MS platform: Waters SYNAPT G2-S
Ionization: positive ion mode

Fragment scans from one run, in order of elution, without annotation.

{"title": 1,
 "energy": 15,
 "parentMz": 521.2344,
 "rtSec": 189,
 "moz": [346.247,332.853,304.012,274.291,234.024,214.984,212.044,183.937,169.098,139.953],
 "RelativeIntensity": [778,667,635,619,683,714,714,1000,571,635]}

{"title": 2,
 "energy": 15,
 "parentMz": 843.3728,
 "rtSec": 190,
 "moz": [843.373,839.634,839.375,839.125,838.860,831.865,815.109,577.246,159.089,120.083],
 "RelativeIntensity": [1000,49,76,41,25,37,38,23,30,37]}

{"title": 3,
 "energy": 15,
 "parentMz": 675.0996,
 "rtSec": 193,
 "moz": [661.924,636.472,633.813,629.280,620.753,598.597,159.097,147.047,130.064,120.080],
 "RelativeIntensity": [504,1000,504,527,458,519,435,595,466,695]}

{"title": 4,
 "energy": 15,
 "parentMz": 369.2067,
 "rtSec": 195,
 "moz": [369.207,320.922,292.195,272.069,249.115,238.107,225.106,150.913,149.989,107.049],
 "RelativeIntensity": [1000,257,162,122,122,119,135,119,125,122]}

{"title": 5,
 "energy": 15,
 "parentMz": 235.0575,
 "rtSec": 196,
 "moz": [198.024,177.127,175.074,173.138,149.908,146.026,134.098,133.078,132.904,130.065],
 "RelativeIntensity": [294,487,300,348,1000,283,323,261,860,358]}

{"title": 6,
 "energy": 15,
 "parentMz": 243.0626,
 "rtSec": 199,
 "moz": [220.906,219.027,188.032,173.009,159.099,153.128,136.979,132.082,113.943,106.980],
 "RelativeIntensity": [722,759,871,778,722,722,796,871,1000,722]}

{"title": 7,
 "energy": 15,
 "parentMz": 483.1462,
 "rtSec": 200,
 "moz": [375.176,309.164,307.193,307.121,263.125,262.030,242.081,227.803,180.097,103.094],
 "RelativeIntensity": [344,500,369,1000,328,344,377,656,538,377]}

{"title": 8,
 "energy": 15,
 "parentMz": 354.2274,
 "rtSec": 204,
 "moz": [354.228,295.080,179.120,144.867,133.105,133.100,129.069,119.083,106.076,105.070],
 "RelativeIntensity": [1000,162,140,146,255,289,234,153,143,324]}

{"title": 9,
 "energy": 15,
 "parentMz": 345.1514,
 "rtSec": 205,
 "moz": [345.155,241.098,229.137,212.019,188.068,186.972,167.031,117.071,113.060,105.070],
 "RelativeIntensity": [706,647,779,632,1000,721,544,529,809,765]}

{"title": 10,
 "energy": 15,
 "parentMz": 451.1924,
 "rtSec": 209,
 "moz": [451.194,331.064,274.146,255.023,226.964,182.994,180.994,162.983,136.987,134.098],
 "RelativeIntensity": [778,476,881,690,919,492,428,1000,460,722]}

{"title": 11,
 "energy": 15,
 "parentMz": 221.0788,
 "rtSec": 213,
 "moz": [195.069,191.133,175.002,162.097,134.035,132.998,123.016,120.955,115.053,101.040],
 "RelativeIntensity": [1000,653,673,898,735,979,877,650,633,714]}

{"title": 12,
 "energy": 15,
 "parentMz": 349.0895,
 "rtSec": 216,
 "moz": [247.028,232.005,202.022,199.002,193.015,186.996,184.010,170.062,164.838,162.981],
 "RelativeIntensity": [330,339,404,367,367,1000,785,711,339,339]}

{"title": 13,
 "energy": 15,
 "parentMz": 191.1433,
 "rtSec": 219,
 "moz": [151.123,150.913,147.096,137.060,134.019,131.050,128.063,127.053,105.069,105.001],
 "RelativeIntensity": [375,464,464,393,350,893,518,406,1000,339]}

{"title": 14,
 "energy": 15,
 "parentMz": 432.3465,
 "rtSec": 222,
 "moz": [432.350,334.042,305.186,294.277,274.050,257.081,175.145,139.008,129.016,115.051],
 "RelativeIntensity": [877,631,631,860,930,912,737,930,631,1000]}

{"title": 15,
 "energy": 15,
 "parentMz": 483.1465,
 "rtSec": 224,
 "moz": [483.142,395.701,348.024,333.983,309.115,308.118,307.116,258.006,220.854,139.022],
 "RelativeIntensity": [30,24,25,26,27,231,1000,24,29,25]}

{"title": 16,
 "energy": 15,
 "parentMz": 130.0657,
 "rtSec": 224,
 "moz": [130.063,127.055,115.966,115.053,103.054,102.047],
 "RelativeIntensity": [708,438,458,688,1000,875]}

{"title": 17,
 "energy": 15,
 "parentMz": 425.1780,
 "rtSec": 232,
 "moz": [425.181,425.174,251.161,250.150,249.149,249.143,199.021,189.091,165.056,135.044],
 "RelativeIntensity": [241,470,203,138,774,1000,298,255,164,129]}

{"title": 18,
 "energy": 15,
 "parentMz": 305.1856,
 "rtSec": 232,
 "moz": [250.897,227.879,209.875,209.868,189.091,180.103,166.084,162.091,161.032,120.080],
 "RelativeIntensity": [210,305,630,210,243,1000,360,245,333,372]}

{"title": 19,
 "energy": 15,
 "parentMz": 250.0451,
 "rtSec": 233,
 "moz": [190.933,186.127,168.918,167.921,167.916,150.915,149.908,141.069,135.117,132.904],
 "RelativeIntensity": [109,86,117,214,255,547,1000,107,87,435]}

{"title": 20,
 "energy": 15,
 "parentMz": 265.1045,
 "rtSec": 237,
 "moz": [228.037,223.904,217.075,166.082,149.910,135.920,133.913,132.906,120.087,107.049],
 "RelativeIntensity": [697,715,786,857,875,947,643,752,857,1000]}

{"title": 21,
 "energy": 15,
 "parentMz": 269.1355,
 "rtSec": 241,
 "moz": [211.077,209.053,196.050,167.917,154.071,153.024,147.116,129.069,105.073,105.031],
 "RelativeIntensity": [358,1000,453,411,432,474,407,389,411,442]}

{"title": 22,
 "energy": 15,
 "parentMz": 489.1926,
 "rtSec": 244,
 "moz": [489.194,354.955,332.136,329.122,325.871,315.139,314.106,313.161,245.119,216.962],
 "RelativeIntensity": [947,135,155,139,201,251,145,1000,158,158]}

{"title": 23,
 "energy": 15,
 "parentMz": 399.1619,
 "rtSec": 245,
 "moz": [361.204,350.096,340.114,270.998,255.977,252.008,198.071,179.941,178.086,131.014],
 "RelativeIntensity": [554,689,567,527,595,554,689,1000,541,500]}

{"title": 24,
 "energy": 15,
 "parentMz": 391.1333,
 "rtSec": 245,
 "moz": [243.172,229.119,225.115,191.104,180.136,151.079,151.074,149.024,123.081,109.982],
 "RelativeIntensity": [1000,294,294,454,637,280,652,331,429,276]}

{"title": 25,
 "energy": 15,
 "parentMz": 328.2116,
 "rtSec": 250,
 "moz": [245.897,227.886,227.880,227.059,210.881,209.873,191.042,170.996,169.014,155.992],
 "RelativeIntensity": [109,145,118,151,171,1000,111,299,98,100]}

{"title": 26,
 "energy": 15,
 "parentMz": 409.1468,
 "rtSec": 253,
 "moz": [395.245,371.787,272.710,237.110,235.119,234.115,233.116,176.982,134.957,101.026],
 "RelativeIntensity": [126,160,129,478,169,185,1000,121,132,188]}

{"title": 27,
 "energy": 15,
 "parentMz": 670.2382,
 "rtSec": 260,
 "moz": [410.115,342.088,298.097,283.095,281.092,280.087,239.086,235.066,227.057,210.009],
 "RelativeIntensity": [146,296,731,151,484,1000,101,92,93,176]}

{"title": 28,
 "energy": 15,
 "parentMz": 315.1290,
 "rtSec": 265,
 "moz": [315.131,236.904,234.868,209.874,203.088,202.086,146.008,135.117,129.071,114.901],
 "RelativeIntensity": [1000,613,613,612,597,629,645,564,887,581]}

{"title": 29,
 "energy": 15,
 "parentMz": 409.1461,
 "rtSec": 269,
 "moz": [345.072,299.120,235.169,235.134,233.111,231.863,160.045,149.972,135.118,117.070],
 "RelativeIntensity": [625,575,1000,925,638,600,638,587,587,587]}

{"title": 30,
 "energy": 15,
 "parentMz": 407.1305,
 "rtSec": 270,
 "moz": [272.060,252.010,245.087,233.121,233.113,196.093,179.152,159.045,145.100,137.006],
 "RelativeIntensity": [602,405,773,366,1000,396,368,386,566,396]}

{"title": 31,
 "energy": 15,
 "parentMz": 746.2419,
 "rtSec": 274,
 "moz": [403.097,403.087,401.087,310.084,292.073,285.075,279.068,267.069,266.061,227.059],
 "RelativeIntensity": [312,439,713,458,1000,340,312,451,562,321]}

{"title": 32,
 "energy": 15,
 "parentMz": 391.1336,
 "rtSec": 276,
 "moz": [391.130,310.837,309.801,286.159,264.855,194.027,168.023,149.024,135.079,122.028],
 "RelativeIntensity": [1000,185,322,185,232,196,292,469,232,202]}

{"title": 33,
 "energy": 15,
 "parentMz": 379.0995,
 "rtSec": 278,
 "moz": [373.114,344.165,321.658,273.857,248.801,243.073,216.044,141.000,134.976,108.107],
 "RelativeIntensity": [608,941,882,608,627,726,627,588,1000,784]}

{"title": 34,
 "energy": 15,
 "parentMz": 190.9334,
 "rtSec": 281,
 "moz": [164.062,160.042,148.097,147.077,144.093,130.075,117.069,105.072,105.003,103.055],
 "RelativeIntensity": [468,500,1000,496,824,471,559,559,853,487]}

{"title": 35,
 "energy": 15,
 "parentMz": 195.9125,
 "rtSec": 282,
 "moz": [182.104,153.071,153.067,143.086,138.065,134.990,128.063,127.053,115.965,111.970],
 "RelativeIntensity": [408,318,764,530,1000,796,388,490,918,379]}

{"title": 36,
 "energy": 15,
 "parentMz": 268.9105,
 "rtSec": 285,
 "moz": [246.071,229.825,210.877,199.090,191.918,151.906,149.906,145.004,108.082,107.050],
 "RelativeIntensity": [625,1000,661,696,625,589,625,768,750,589]}

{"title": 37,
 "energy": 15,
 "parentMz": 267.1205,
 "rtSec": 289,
 "moz": [248.250,191.077,166.933,161.127,161.094,148.924,147.048,146.109,126.948,119.087],
 "RelativeIntensity": [1000,372,410,372,385,961,422,551,397,385]}

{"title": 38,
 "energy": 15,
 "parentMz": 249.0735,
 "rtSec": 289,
 "moz": [203.108,190.935,185.928,171.083,167.917,161.061,150.915,149.908,133.913,132.904],
 "RelativeIntensity": [171,112,137,145,378,122,281,1000,122,446]}

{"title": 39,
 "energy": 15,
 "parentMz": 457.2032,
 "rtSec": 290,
 "moz": [446.200,391.125,310.044,282.182,282.176,281.173,280.979,239.012,162.008,148.075],
 "RelativeIntensity": [110,116,80,114,193,1000,88,83,113,94]}

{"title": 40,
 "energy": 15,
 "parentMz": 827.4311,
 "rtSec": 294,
 "moz": [702.352,660.442,655.920,623.327,614.794,528.253,363.987,351.928,340.842,159.093],
 "RelativeIntensity": [697,742,606,1000,591,894,621,758,636,606]}

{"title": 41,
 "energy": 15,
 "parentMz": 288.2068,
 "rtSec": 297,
 "moz": [288.209,210.871,209.877,187.032,180.100,172.998,145.104,144.102,132.904,102.092],
 "RelativeIntensity": [579,292,213,135,124,172,747,1000,212,128]}

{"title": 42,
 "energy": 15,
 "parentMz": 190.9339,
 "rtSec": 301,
 "moz": [181.037,161.096,132.054,131.048,121.065,119.086,117.072,114.989,107.051,104.066],
 "RelativeIntensity": [786,667,714,619,738,1000,929,952,643,881]}

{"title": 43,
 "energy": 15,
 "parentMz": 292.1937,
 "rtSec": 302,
 "moz": [286.795,259.219,232.079,220.086,203.877,190.097,186.890,180.022,149.975,143.089],
 "RelativeIntensity": [972,889,833,806,972,889,1000,861,1000,889]}

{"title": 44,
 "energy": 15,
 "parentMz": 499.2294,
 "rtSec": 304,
 "moz": [499.229,450.002,446.487,403.820,312.982,290.844,252.132,175.893,148.021,137.100],
 "RelativeIntensity": [1000,11,11,14,11,12,11,11,16,12]}

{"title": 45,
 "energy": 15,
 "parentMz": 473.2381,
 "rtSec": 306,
 "moz": [411.239,305.190,305.182,297.166,245.167,180.103,169.061,166.087,124.057,123.055],
 "RelativeIntensity": [150,149,265,118,228,1000,551,253,161,627]}

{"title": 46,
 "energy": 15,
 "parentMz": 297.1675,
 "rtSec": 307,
 "moz": [247.090,239.147,196.050,190.907,158.926,158.025,136.077,122.970,119.047,109.101],
 "RelativeIntensity": [459,524,639,951,426,639,491,1000,492,558]}

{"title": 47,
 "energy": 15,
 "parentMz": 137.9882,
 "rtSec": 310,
 "moz": [103.860],
 "RelativeIntensity": [1000]}

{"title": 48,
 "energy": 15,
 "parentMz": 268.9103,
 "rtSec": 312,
 "moz": [222.939,216.779,210.879,170.077,150.916,149.907,147.065,140.070,128.059,107.088],
 "RelativeIntensity": [610,559,831,795,661,1000,559,864,593,729]}

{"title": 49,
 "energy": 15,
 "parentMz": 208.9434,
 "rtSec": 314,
 "moz": [187.002,165.023,163.108,151.008,150.913,150.905,145.965,132.907,132.901,119.051],
 "RelativeIntensity": [500,363,312,450,725,300,462,1000,887,587]}

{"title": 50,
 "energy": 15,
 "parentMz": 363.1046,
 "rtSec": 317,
 "moz": [349.419,303.836,265.836,262.827,225.071,203.072,199.018,187.033,183.015,105.071],
 "RelativeIntensity": [589,732,554,607,982,714,714,750,1000,607]}

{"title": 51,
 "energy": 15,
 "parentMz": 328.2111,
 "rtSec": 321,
 "moz": [246.897,228.881,227.886,227.879,209.873,192.870,189.088,149.905,137.061,133.981],
 "RelativeIntensity": [90,127,191,104,1000,113,114,134,90,91]}

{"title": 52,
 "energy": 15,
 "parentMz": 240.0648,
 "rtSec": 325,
 "moz": [236.028,227.972,201.062,194.095,170.059,169.079,167.042,143.073,142.078,124.991],
 "RelativeIntensity": [260,252,252,317,756,350,342,1000,219,228]}

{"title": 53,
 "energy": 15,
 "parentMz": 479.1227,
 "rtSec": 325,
 "moz": [365.015,364.772,307.155,305.210,305.152,305.094,305.027,303.160,303.121,108.047],
 "RelativeIntensity": [275,336,298,321,282,267,260,275,1000,260]}

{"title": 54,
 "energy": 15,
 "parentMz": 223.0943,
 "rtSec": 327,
 "moz": [207.090,207.031,166.066,158.950,154.065,151.053,147.988,142.943,135.980,133.913],
 "RelativeIntensity": [688,492,410,623,410,422,524,1000,443,606]}

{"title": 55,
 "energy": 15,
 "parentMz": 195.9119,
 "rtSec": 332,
 "moz": [153.071,124.916,108.083,106.072],
 "RelativeIntensity": [1000,582,513,590]}

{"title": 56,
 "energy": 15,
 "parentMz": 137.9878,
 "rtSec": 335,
 "moz": [114.973],
 "RelativeIntensity": [1000]}

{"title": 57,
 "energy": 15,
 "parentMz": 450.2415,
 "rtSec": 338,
 "moz": [450.243,277.166,277.141,276.159,275.164,275.124,240.044,148.135,138.091,123.046],
 "RelativeIntensity": [727,336,153,1000,159,141,159,200,162,215]}

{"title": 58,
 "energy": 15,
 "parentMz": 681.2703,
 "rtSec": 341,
 "moz": [679.106,661.295,605.743,459.526,454.053,444.192,401.751,361.081,195.096,103.057],
 "RelativeIntensity": [1000,648,528,456,464,440,416,449,432,576]}

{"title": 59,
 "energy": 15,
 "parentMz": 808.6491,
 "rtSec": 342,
 "moz": [786.260,665.935,632.236,620.205,614.182,561.874,559.285,553.539,532.501,469.024],
 "RelativeIntensity": [372,388,405,1000,719,364,463,388,347,360]}

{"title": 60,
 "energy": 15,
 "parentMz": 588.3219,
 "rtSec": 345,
 "moz": [573.333,454.344,433.259,423.141,412.195,337.065,267.867,160.164,120.080,115.088],
 "RelativeIntensity": [457,440,474,423,612,423,655,405,1000,526]}

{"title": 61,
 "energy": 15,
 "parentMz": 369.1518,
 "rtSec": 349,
 "moz": [369.155,369.148,335.237,291.214,269.227,230.038,193.122,157.103,133.107,114.067],
 "RelativeIntensity": [699,603,369,387,612,504,1000,450,351,468]}

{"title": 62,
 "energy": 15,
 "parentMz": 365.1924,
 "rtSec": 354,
 "moz": [329.973,327.105,315.229,244.040,203.065,159.036,158.097,153.071,133.033,131.084],
 "RelativeIntensity": [1000,824,857,898,857,796,979,918,807,857]}

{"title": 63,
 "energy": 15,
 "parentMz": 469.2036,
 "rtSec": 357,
 "moz": [346.183,345.181,345.173,303.171,296.123,295.186,295.155,294.174,293.173,194.085],
 "RelativeIntensity": [234,820,232,93,97,194,99,214,1000,98]}

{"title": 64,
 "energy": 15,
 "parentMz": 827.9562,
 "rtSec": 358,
 "moz": [814.209,813.204,802.440,788.229,788.023,787.625,549.172,389.067,217.137,215.146],
 "RelativeIntensity": [359,664,429,712,1000,506,406,341,526,465]}

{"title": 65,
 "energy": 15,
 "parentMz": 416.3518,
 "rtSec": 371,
 "moz": [416.346,408.029,375.215,357.206,290.105,273.119,240.047,238.062,197.910,146.103],
 "RelativeIntensity": [1000,114,236,164,214,205,111,214,111,169]}

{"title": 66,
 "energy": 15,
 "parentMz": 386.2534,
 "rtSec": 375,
 "moz": [386.258,264.186,199.020,181.102,163.087,162.056,147.120,135.044,133.103,109.066],
 "RelativeIntensity": [1000,338,330,419,371,348,354,419,346,354]}

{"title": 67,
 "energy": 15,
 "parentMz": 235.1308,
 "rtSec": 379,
 "moz": [181.105,179.033,175.037,163.150,161.062,150.948,150.914,147.080,128.065,112.022],
 "RelativeIntensity": [688,802,541,558,1000,508,902,513,893,590]}

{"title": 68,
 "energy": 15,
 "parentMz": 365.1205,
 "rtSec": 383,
 "moz": [327.056,298.124,247.111,199.022,182.831,161.007,157.981,141.069,133.064,115.055],
 "RelativeIntensity": [956,783,832,759,663,1000,518,554,626,566]}

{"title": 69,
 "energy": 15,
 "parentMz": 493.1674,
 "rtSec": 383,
 "moz": [493.167,435.240,414.336,413.159,318.139,317.167,317.136,189.017,169.119,155.187],
 "RelativeIntensity": [523,99,187,191,198,106,1000,295,215,127]}

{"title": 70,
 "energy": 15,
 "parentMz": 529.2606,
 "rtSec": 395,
 "moz": [529.256,440.185,357.204,355.279,354.237,353.228,275.033,260.168,183.082,112.020],
 "RelativeIntensity": [222,125,134,167,197,1000,115,105,105,135]}

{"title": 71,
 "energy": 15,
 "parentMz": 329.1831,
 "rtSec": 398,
 "moz": [329.183,286.187,244.131,193.102,172.077,167.087,145.099,131.086,130.067,125.941],
 "RelativeIntensity": [1000,159,148,128,215,129,153,138,138,118]}

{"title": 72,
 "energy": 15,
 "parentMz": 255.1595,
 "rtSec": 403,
 "moz": [206.820,161.059,159.069,156.108,145.107,141.071,131.088,127.056,109.028,101.062],
 "RelativeIntensity": [466,1000,466,575,671,699,534,466,479,466]}

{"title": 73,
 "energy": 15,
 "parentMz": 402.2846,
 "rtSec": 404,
 "moz": [402.288,402.281,365.144,269.911,267.111,190.094,166.999,163.146,137.131,109.101],
 "RelativeIntensity": [1000,836,280,507,233,268,379,408,228,315]}

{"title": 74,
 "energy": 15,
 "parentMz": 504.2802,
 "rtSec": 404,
 "moz": [498.753,489.224,331.182,331.161,330.183,330.172,329.195,329.173,328.186,310.063],
 "RelativeIntensity": [33,26,90,37,29,102,25,1000,97,32]}

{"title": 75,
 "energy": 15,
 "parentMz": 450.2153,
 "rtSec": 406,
 "moz": [357.785,277.178,276.167,275.784,275.161,262.074,259.170,217.032,135.119,119.087],
 "RelativeIntensity": [47,120,154,25,1000,25,28,32,25,26]}

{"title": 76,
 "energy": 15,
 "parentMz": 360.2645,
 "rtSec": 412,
 "moz": [322.009,321.010,321.000,319.012,220.001,217.186,196.110,131.086,118.077,105.072],
 "RelativeIntensity": [841,908,1000,513,417,406,417,757,489,942]}

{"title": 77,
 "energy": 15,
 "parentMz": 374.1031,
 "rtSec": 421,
 "moz": [333.170,266.281,233.111,225.133,223.115,184.124,181.074,167.069,153.073,119.049],
 "RelativeIntensity": [678,678,813,763,712,763,695,1000,729,695]}

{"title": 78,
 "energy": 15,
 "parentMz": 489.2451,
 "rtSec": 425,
 "moz": [409.133,406.253,395.172,313.097,311.076,294.887,222.978,217.036,121.099,117.956],
 "RelativeIntensity": [559,566,539,552,552,618,736,1000,604,513]}

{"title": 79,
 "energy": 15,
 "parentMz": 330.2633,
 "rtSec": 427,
 "moz": [330.260,256.785,230.838,223.117,222.093,203.107,171.082,157.105,143.085,128.063],
 "RelativeIntensity": [1000,500,593,558,512,802,779,516,558,558]}

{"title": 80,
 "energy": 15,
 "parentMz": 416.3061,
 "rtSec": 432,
 "moz": [358.165,341.279,267.071,249.065,203.184,162.139,155.089,145.099,117.071,105.070],
 "RelativeIntensity": [750,855,566,605,776,619,1000,592,645,684]}

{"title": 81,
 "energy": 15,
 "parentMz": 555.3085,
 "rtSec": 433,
 "moz": [555.304,518.231,517.225,517.216,508.237,487.461,469.245,442.259,378.148,367.229],
 "RelativeIntensity": [730,394,736,1000,484,410,369,426,443,380]}

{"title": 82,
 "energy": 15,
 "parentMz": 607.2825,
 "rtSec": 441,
 "moz": [607.289,561.274,426.191,413.228,406.234,372.114,361.156,339.160,333.120,233.029],
 "RelativeIntensity": [1000,199,153,144,199,153,153,136,144,144]}

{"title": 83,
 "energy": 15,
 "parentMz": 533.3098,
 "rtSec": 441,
 "moz": [358.300,356.185,339.275,304.063,229.162,219.962,147.114,141.019,135.117,133.103],
 "RelativeIntensity": [833,1000,722,889,961,722,722,815,685,796]}

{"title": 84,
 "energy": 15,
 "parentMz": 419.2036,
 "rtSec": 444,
 "moz": [319.238,308.146,287.220,242.123,217.034,183.173,183.122,182.107,181.012,155.980],
 "RelativeIntensity": [633,633,1000,837,714,653,714,673,857,755]}

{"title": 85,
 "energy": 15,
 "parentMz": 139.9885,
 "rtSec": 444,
 "moz": [126.048,100.957],
 "RelativeIntensity": [513,1000]}

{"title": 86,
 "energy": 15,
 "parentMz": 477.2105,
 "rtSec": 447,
 "moz": [477.209,439.295,398.733,381.352,379.083,356.377,238.154,196.976,146.099,123.057],
 "RelativeIntensity": [1000,381,250,395,250,266,463,356,263,432]}

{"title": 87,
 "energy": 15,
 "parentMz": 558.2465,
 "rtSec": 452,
 "moz": [494.279,492.279,460.289,439.303,438.295,437.137,395.044,389.293,382.271,142.940],
 "RelativeIntensity": [231,208,300,371,1000,194,237,203,257,531]}

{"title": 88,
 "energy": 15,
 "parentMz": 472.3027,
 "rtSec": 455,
 "moz": [433.755,370.804,353.125,339.184,298.257,295.266,217.035,179.149,119.087,113.045],
 "RelativeIntensity": [368,358,326,684,347,337,316,400,1000,589]}

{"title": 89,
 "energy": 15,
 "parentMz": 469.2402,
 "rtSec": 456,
 "moz": [427.232,369.131,369.123,320.177,312.053,295.224,292.124,267.211,257.226,161.095],
 "RelativeIntensity": [382,767,395,429,489,1000,513,489,394,358]}

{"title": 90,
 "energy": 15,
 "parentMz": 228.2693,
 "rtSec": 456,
 "moz": [212.237,212.103,201.093,184.987,171.106,170.105,144.907,117.071,113.984,107.085],
 "RelativeIntensity": [795,568,1000,432,523,477,591,795,591,634]}

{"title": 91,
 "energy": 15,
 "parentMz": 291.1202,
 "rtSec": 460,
 "moz": [251.205,251.179,213.167,211.065,209.131,176.097,147.107,146.098,135.115,102.965],
 "RelativeIntensity": [596,1000,500,731,846,885,846,750,692,750]}

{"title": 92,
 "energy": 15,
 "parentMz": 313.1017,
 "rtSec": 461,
 "moz": [289.194,268.265,203.178,176.107,173.061,144.080,131.086,121.106,119.085,119.078],
 "RelativeIntensity": [481,1000,447,702,553,787,809,634,487,617]}

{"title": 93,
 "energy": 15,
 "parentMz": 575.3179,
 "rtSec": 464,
 "moz": [567.817,564.935,557.339,540.350,478.666,434.989,400.289,315.129,217.157,157.105],
 "RelativeIntensity": [848,652,848,783,696,1000,652,913,826,696]}

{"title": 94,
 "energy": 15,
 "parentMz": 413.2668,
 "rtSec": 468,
 "moz": [371.165,371.155,365.734,328.965,304.803,289.853,214.168,187.071,183.115,143.047],
 "RelativeIntensity": [583,530,600,533,1000,533,667,511,578,689]}

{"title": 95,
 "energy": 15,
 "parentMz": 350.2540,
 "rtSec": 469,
 "moz": [271.871,265.150,262.123,214.173,181.927,180.951,175.931,143.086,123.057,115.093],
 "RelativeIntensity": [562,688,875,1000,869,562,844,780,656,719]}

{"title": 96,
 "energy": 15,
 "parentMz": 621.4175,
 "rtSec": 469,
 "moz": [621.422,586.837,496.677,489.688,484.294,371.161,339.302,328.743,283.297,269.193],
 "RelativeIntensity": [1000,233,233,350,320,272,281,243,252,757]}

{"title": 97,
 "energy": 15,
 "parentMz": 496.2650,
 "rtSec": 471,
 "moz": [496.272,496.261,483.767,479.152,436.343,427.265,339.875,307.793,201.921,147.008],
 "RelativeIntensity": [984,1000,637,665,580,637,566,524,608,778]}

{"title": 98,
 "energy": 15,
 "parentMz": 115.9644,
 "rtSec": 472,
 "moz": [110.630],
 "RelativeIntensity": [1000]}

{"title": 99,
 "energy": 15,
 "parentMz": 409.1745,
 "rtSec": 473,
 "moz": [401.264,371.166,349.835,347.751,307.367,301.201,289.107,187.982,139.865,119.083],
 "RelativeIntensity": [511,1000,578,622,822,667,622,489,733,600]}

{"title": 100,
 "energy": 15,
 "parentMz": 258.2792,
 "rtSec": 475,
 "moz": [258.281,254.171,250.735,241.268,240.268,229.086,214.768,197.979,145.066,136.935],
 "RelativeIntensity": [1000,206,153,133,500,153,186,126,192,105]}
